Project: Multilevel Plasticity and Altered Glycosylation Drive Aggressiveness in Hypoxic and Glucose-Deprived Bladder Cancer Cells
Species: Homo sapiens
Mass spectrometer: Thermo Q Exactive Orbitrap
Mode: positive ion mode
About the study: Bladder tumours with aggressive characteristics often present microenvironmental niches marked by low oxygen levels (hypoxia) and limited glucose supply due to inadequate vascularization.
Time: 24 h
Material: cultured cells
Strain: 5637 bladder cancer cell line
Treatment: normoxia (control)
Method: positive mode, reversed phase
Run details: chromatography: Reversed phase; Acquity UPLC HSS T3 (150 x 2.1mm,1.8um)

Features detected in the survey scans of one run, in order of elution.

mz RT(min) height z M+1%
556.462 14.51 4.3e4 - -
479.444 14.51 3.9e4 - -
472.394 14.53 5.0e4 - -
512.493 14.53 4.8e4 - -
588.525 14.55 2.7e5 - -
283.175 14.55 5.7e4 - -
164.107 14.55 5.1e4 - -
500.425 14.55 4.6e4 - -
770.565 14.55 4.6e4 - -
214.126 14.55 4.6e4 - -
130.154 14.55 4.5e4 - -
552.484 14.57 8.0e4 - -
447.347 14.57 5.3e4 - -
242.284 14.60 5.3e4 - -
454.440 14.60 4.2e4 - -
199.169 14.60 4.2e4 - -
534.458 14.62 6.2e4 - -
578.586 14.62 4.8e4 - -
488.395 14.64 6.2e4 - -
768.549 14.64 5.6e4 - -
590.542 14.66 6.5e4 - -
196.025 14.66 4.5e4 - -
194.080 14.69 9.5e4 - -
759.220 14.69 5.5e4 - -
150.043 14.69 5.4e4 - -
600.525 14.71 2.6e5 - -
560.547 14.71 6.0e4 - -
679.697 14.71 5.9e4 - -
121.065 14.71 5.9e4 - -
174.089 14.71 4.8e4 - -
587.561 14.71 4.7e4 - -
770.566 14.71 4.6e4 - -
137.030 14.71 3.6e4 - -
143.106 14.73 5.0e4 - -
91.055 14.73 4.6e4 - -
116.071 14.75 5.0e4 - -
553.499 14.75 4.7e4 - -
138.091 14.75 4.5e4 - -
136.034 14.78 1.1e5 - -
610.558 14.78 1.1e5 - -
